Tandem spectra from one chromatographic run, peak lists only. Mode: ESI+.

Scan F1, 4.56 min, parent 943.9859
943.9756 100
923.0020 14
864.1072 11
566.9762 11
531.9218 12
420.0744 11
374.9810 11
338.1305 12
337.1106 13
337.0480 11
327.0074 12
296.2314 11
283.2613 11
272.0629 13
235.1371 12
230.9819 10
221.1087 10
219.1158 12

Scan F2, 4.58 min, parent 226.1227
191.1836 56
149.0538 50
148.0728 46
125.0967 15
107.0790 38
105.0139 56
95.0816 54
93.0733 54
92.0607 22
91.0589 100
81.0601 41

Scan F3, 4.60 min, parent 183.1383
183.1377 100
176.9812 12
147.1225 10
141.1134 9
121.0987 11
90.9494 12

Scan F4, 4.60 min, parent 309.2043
307.2007 93
307.1478 65
294.2215 56
293.1786 73
292.2286 34
291.0931 100
275.1935 51
249.0928 14
247.2082 53
247.0104 48
237.0990 84
225.1922 66
225.0842 49
199.0928 62
178.0557 19
169.9887 75
141.1260 67
109.0844 56

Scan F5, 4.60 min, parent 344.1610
267.1581 4
243.1409 3
241.2439 6
240.2274 29
205.0761 3
164.0781 13
163.0748 100
163.0160 5
105.0323 18
105.0135 4
97.0613 4

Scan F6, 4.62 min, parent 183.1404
183.1374 100
181.0971 16
165.1253 12
160.9425 10
159.9707 19
107.0898 17

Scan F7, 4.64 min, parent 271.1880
271.1863 100
269.1369 3
267.0706 5
253.1760 3
252.1736 5
197.1350 4
181.1613 4
150.1304 4
137.0893 5
85.0658 1

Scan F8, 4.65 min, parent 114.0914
114.0942 100
114.0731 16
114.0517 15

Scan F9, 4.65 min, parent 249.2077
247.1291 100
231.1539 79
220.1778 31
209.1506 39
179.9990 45
177.1145 66
168.1425 51
118.0816 78
115.1164 84
111.9898 28

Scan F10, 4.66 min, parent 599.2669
599.2589 100
559.0184 23
533.1287 21
452.3187 28
365.1421 42
355.1324 27
343.0089 27
338.0894 25
337.1040 50
325.1441 22
324.9767 28
319.1239 20
292.9957 20
283.1465 39
274.2763 21
271.1214 26
265.0242 27
187.1026 37

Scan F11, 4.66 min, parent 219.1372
219.1383 100
215.0231 24
200.9932 10
197.0168 16
191.1232 14
179.1082 17
177.0885 12
173.0970 21
165.0868 21
162.1435 6
161.0925 31
154.9858 16
137.0996 16
115.1080 12
106.0239 15
105.0306 20

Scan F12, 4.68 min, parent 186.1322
181.1159 11
163.1201 100
159.0906 10
149.1351 32
145.1010 41

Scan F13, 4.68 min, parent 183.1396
183.1368 63
177.9819 13
170.1579 4
166.0626 19
165.1206 15
165.0546 100
159.9605 35
154.1176 24
132.9846 18
125.1363 19
125.0618 19
112.9592 19
112.9219 15
97.0943 21

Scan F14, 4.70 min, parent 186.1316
181.1276 45
181.0837 22
175.0809 13
164.0918 18
163.1133 100
161.0768 32
144.1385 32
127.1118 19
123.1196 28
83.0878 8

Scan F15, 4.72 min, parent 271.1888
271.1857 100
256.2502 4
254.2164 2
242.1738 5
234.1273 7
226.2334 4
210.1894 4
177.0926 6
137.1330 5
124.1210 5

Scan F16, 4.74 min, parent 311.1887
295.2303 17
294.2402 19
294.2022 14
294.1550 14
293.1938 12
293.1652 24
292.2339 9
277.2087 12
277.1902 15
255.1246 56
249.1983 9
238.1150 18
237.1149 100
210.1257 19
209.1134 36
191.0847 11
181.1597 8
181.1110 9

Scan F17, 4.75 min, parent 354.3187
350.3182 24
334.8803 26
334.1930 28
332.3160 32
331.3041 100
319.1369 23
315.3153 24
313.2327 35
309.1724 23
304.0336 24
295.1722 33
293.1946 32
266.2727 34
255.1409 27
253.1028 38
252.1308 23
243.1253 27
187.0206 39

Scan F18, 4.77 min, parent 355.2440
353.2913 21
353.1788 30
339.0746 18
332.3080 25
332.2874 20
331.3000 100
314.2916 32
313.2939 53
275.0029 25
257.0061 19
244.0263 23
236.9692 17
201.0601 25
168.0964 23
161.1402 28
141.0782 18
139.0771 19
101.0463 26

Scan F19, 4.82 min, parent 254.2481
254.2461 100
239.1691 6
238.1508 6
237.1824 12
235.1463 6
219.2139 8
209.1169 9
209.0989 6
195.1024 10
181.0504 8
139.1110 3
137.1367 9
125.0841 3
115.0719 7

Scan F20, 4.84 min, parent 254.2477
254.2443 100
238.1353 12
237.2223 19
237.1867 33
237.1095 18
219.1917 24
210.1548 24
193.1658 29
181.1275 20
180.0390 12
173.1356 36
166.1387 15
165.1288 15
160.9140 5
109.0200 17

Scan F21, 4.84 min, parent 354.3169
354.3198 52
352.1881 8
337.2159 11
337.1451 8
335.1823 12
332.3098 25
332.2784 17
331.3005 100
313.2982 9
266.0326 8
238.2349 11
227.0665 8
193.0909 10
183.0576 10
157.0089 11
154.9908 11
131.0847 15
97.1033 11

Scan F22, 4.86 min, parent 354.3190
341.0019 22
332.3017 60
331.3034 100
319.2597 26
297.1149 19
293.0214 21
267.1874 19
266.2401 18
247.1572 20
245.1981 25
225.1955 29
222.0586 37
185.0638 17
167.0543 31
152.0904 23
121.0635 22
111.0679 24
95.0128 22

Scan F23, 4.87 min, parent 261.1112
237.0159 86
235.9564 23
204.1212 77
190.1048 51
143.0814 100

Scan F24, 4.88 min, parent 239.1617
239.1615 100
223.1700 4
221.1833 3
221.1172 3
193.1541 3
190.1277 3
182.0564 4
163.0856 3
155.9597 4
123.0475 5
117.0902 4
110.0603 5
105.0730 5

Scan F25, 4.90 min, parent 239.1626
239.1624 100
220.2106 4
201.1001 5
195.1426 5
183.0553 4
182.1467 4
182.0839 5
177.1566 5
167.1245 7
163.1551 5
157.0901 4
157.0594 7
153.0488 4
151.0585 5
150.1145 4
139.0332 4
95.0483 3

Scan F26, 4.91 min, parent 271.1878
271.1850 100
266.1111 5
255.2478 5
255.2008 8
254.2397 21
254.1805 5
253.2291 11
233.1932 6
229.2083 7
229.1322 8
226.2141 7
189.1615 2
173.1054 4
155.1076 5
110.0933 6
100.0800 6
95.0535 7

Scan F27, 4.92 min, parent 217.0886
215.0106 44
197.0120 60
189.0883 100
179.0003 87
175.1179 34
171.0752 43
163.9559 68
161.0023 62
160.9794 65
129.1270 88
111.1122 92
105.0251 77
85.0991 79

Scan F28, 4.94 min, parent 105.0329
105.0726 26
105.0305 100
104.1083 26

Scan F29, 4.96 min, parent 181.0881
167.0708 35
167.0364 37
159.9564 100

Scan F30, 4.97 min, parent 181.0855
167.0719 74
167.0534 63
163.1125 65
162.0857 58
137.0661 100
115.9955 98
103.0396 95

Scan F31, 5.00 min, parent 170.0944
170.0941 100
153.1351 19
107.0838 14

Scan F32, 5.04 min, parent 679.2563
367.1483 6
366.1407 17
366.0938 4
365.1354 100
365.0632 3
338.1077 10
337.1052 60

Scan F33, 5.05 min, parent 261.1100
259.2859 63
259.1597 54
243.0197 60
226.7782 28
221.1558 75
197.1659 69
184.1102 81
93.0676 100

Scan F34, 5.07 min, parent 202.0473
202.0481 100
183.0291 19
87.0347 17

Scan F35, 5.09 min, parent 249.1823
249.1828 100
190.9709 12
163.0998 17
137.9668 4
101.8967 20
95.0505 25
94.0732 19

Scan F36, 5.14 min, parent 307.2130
305.2271 75
305.1402 100
291.0965 33
265.1734 100
223.1123 85
181.0765 92
161.0504 62
136.9809 90
75.0022 33

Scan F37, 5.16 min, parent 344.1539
339.1795 4
327.2768 5
326.2615 4
326.0104 4
325.2519 13
301.1428 4
240.2385 4
239.1594 5
171.1202 5
170.1116 5
164.0758 18
164.0430 4
163.0781 100
163.0285 7
135.0476 4
132.1077 4
123.1224 5
105.0340 8

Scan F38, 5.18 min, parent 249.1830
249.1813 100
233.1099 13
215.0249 15
192.1131 12
177.1746 12
173.1560 23
170.1049 7
137.1333 26
115.1115 24
105.0339 14

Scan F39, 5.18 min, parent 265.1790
265.1791 100
249.1728 6
249.1425 5
247.1271 5
246.1806 11
224.0901 6
223.1594 7
223.0918 8
220.1805 6
219.1714 8
211.1418 4
209.1300 6
196.0581 4
177.1504 4
164.1554 5
161.1350 6
128.0509 6
124.0772 7

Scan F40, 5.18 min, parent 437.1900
437.1874 100
435.2254 7
420.1185 7
397.1280 4
391.0751 6
379.0900 6
350.0826 3
319.0406 5
311.0802 7
297.9760 6
257.1442 10
251.8230 4
232.0049 8
225.1807 9
219.0263 10
154.0118 10
105.0380 8

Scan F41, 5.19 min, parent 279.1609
277.1352 51
240.1087 33
239.1568 55
234.1307 45
233.1400 100
233.1161 45
225.1846 31
224.0547 55
220.0936 36
218.1116 39
217.1220 48
195.0788 52
163.1104 39
145.1266 42
135.1235 34
117.0723 57
111.0512 39
91.0581 45

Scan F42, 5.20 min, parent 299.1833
299.1854 100
297.2477 7
281.2399 6
280.2337 8
280.1971 8
279.2175 6
279.0461 5
263.2464 6
257.2524 12
253.1302 8
239.2402 11
238.1651 10
234.2286 7
207.1049 5
170.1078 8
170.0911 9
159.1247 7
124.1172 8

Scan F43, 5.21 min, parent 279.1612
277.1726 13
275.2391 17
263.2580 12
261.2323 14
261.1042 15
238.0434 18
233.1486 100
233.1169 26
232.1329 14
224.1067 16
224.0850 12
223.0923 18
217.0928 20
181.0642 21
177.0856 23
177.0359 22
173.1259 16
167.0961 12

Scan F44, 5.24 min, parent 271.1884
271.1875 100
255.1996 14
254.2316 20
253.2312 7
253.1629 8
240.7796 5
240.0062 5
235.1438 21
233.1024 9
231.1343 8
231.0893 7
229.2282 8
229.1708 8
217.2021 10
173.1159 13
167.1436 13
117.0443 8

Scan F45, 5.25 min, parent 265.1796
259.1168 42
251.1021 46
249.2034 85
247.2502 56
247.1634 58
241.1027 30
221.2334 44
220.1656 29
219.1783 100
210.1253 48
209.1142 44
203.1383 74
181.0718 58
163.0911 42
112.0701 36
81.0583 62

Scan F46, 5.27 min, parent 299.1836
299.1827 100
297.2539 4
297.1808 6
277.1397 4
261.2334 4
260.1361 4
256.2074 4
253.1671 9
253.1413 10
240.1517 5
239.2346 6
239.0981 7
233.2343 4
183.1116 9
183.0947 6
165.9783 5
118.1095 5
109.0982 5

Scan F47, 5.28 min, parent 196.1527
196.1509 100
192.1549 13
179.1614 12
179.1473 15
173.1333 36
171.0294 10
169.1660 14
168.0716 13
167.0702 27
149.0621 16
95.0508 18
89.0376 16

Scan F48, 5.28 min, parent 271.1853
271.1873 100
269.1858 13
254.2479 7
254.2133 8
253.2089 10
253.1692 7
253.1075 5
237.2149 4
229.2140 9
225.1968 9
225.1042 5
215.1278 14
193.0954 12
163.1355 10
140.1557 9

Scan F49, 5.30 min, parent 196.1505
196.1471 100
192.8239 4
175.1502 13
173.1351 90
167.0694 37
155.1262 10
151.1442 10
123.0854 16
104.0804 14
99.0521 12

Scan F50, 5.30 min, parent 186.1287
186.1314 68
181.1270 100
177.0986 30
165.1169 32
163.1210 41
163.0943 33
109.0681 26

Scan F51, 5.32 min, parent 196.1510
196.1504 100
173.1369 22
173.1154 23
173.0775 11
167.0714 24
161.9474 3
161.0973 19
141.0952 11
140.9933 14
133.0719 11
123.0770 14
99.0426 11

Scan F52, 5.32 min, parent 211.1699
211.1699 100
195.0276 6
193.1997 8
193.1446 11
177.1581 9
155.1059 24
151.1454 8
150.0600 8
149.0620 30
149.0381 6
141.0938 5
137.0943 6
127.1164 7
115.0980 7
103.0578 11
97.0627 8
95.0882 5
95.0222 11

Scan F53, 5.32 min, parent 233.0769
233.0746 100
215.0215 7
201.9978 2
129.0689 12

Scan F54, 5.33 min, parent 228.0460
228.0426 100
213.1909 19
211.1707 8
211.0609 15
191.1564 13
183.0956 11
161.0919 16
128.9533 13
127.0957 16
117.0573 16
99.1191 17

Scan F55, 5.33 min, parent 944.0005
943.9961 100
940.1091 15
789.9106 21
727.0134 19
634.7272 23
599.1529 15
429.2287 19
401.0025 19
359.0341 21
339.0430 20
337.0119 17
327.2404 17
297.1389 17
293.1349 21
251.1178 14
233.0734 17
211.1396 17
165.0848 24

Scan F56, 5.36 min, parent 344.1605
342.2491 4
341.2521 5
327.2680 5
327.2043 5
326.2029 4
325.3799 5
325.2558 33
287.0738 4
211.1302 5
165.0198 5
164.0780 29
163.0737 100
163.0325 6
125.1305 6
123.9683 5
123.1124 10
109.1022 4
105.0263 8

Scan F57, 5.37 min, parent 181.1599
181.1576 100
150.1347 5
137.1264 9

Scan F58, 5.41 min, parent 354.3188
354.3167 96
349.3120 11
339.2035 7
332.3084 24
331.3046 100
331.2597 12
329.2827 6
319.1128 6
314.2789 13
313.2860 12
246.0852 6
179.1464 8
179.1133 8
167.1199 7
147.0866 11
131.0842 13
99.0101 7
89.0419 7

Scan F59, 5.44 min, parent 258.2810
258.2801 100
241.2780 4
241.1081 7
240.2757 6
239.2555 8
237.2336 11
235.0942 6
231.1183 5
225.2227 6
225.0389 8
219.0895 11
205.1862 6
203.0540 9
181.1567 6
171.1200 11
151.1002 7
97.1057 13

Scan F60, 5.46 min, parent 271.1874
271.1898 100
269.2676 6
265.1366 9
255.7846 3
254.2342 6
253.1862 10
235.1863 7
231.1254 10
149.0522 8
127.1130 8

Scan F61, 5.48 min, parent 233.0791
233.0797 100
231.1469 2
226.9844 6
161.1275 9

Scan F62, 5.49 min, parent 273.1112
271.1894 100
271.1340 51
255.1083 32
254.2100 40
238.1860 48
231.1307 43
229.0619 66
227.1944 77
223.1184 42
217.0516 46
211.1403 42
109.0748 41
106.0940 55

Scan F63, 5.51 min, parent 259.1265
259.1239 100
256.1159 5
243.1630 4
241.2093 5
237.1096 11
231.1365 14
228.0874 3
223.1654 4
211.1663 7
189.1677 9
183.0758 9
181.0681 7
168.0656 8
167.0693 10
166.0715 8
142.9648 9
117.0843 11
81.0690 8

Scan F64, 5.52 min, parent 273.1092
271.1920 100
271.1678 14
254.2548 45
237.1837 40
233.1464 19
230.2301 33
229.1606 21

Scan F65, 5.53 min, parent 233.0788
233.0751 100
229.0852 13
215.0896 8
214.1327 9
129.1315 9
86.1061 14

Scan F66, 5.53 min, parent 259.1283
259.1244 100
257.2371 4
243.1166 4
242.1862 6
183.0951 5
168.0717 5
167.0660 24

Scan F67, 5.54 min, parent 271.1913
255.1983 79
248.1569 94
229.2143 93
215.1356 75
196.0774 75
174.1407 100
173.9876 27
155.1147 61
117.9212 30

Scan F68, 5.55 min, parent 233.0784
233.0793 100
228.9639 4
215.1697 5
210.1314 5
193.0777 4
149.0961 4
149.0438 3
97.0993 4

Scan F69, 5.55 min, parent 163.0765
141.8597 67
133.1769 47
106.0343 69
105.0354 100

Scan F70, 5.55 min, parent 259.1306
257.2293 24
257.1166 53
244.0877 54
242.1033 39
241.1642 27
237.1105 42
236.1596 32
235.1558 36
225.1704 26
184.0930 38
173.1515 52
169.0971 40
167.0799 85
167.0565 100
166.0706 70
161.1335 35
147.0655 26
129.1271 47

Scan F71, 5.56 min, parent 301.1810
299.2068 31
299.1615 35
299.1225 35
282.2635 63
279.1053 41
260.1339 33
259.1355 100
259.0681 32
258.1313 43
214.1471 52
179.1124 23
174.1534 32
162.0929 76
160.0938 67
159.0627 26
93.0750 55
81.0694 28

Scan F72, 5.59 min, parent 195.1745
195.1752 100
177.1281 10
173.1311 17
142.1032 9
141.0720 6
140.9552 16
139.1131 19
129.9542 12
84.9702 3

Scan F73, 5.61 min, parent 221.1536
167.0793 27
166.0792 17
165.1026 32
165.0757 100
163.1197 22
161.1310 16
161.0967 29
151.0756 8
148.0509 16
147.0878 21
137.0846 24
108.0301 25

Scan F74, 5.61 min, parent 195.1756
149.0586 100
139.1214 79
123.0388 73

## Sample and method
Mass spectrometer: maXis
Run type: blank
Method: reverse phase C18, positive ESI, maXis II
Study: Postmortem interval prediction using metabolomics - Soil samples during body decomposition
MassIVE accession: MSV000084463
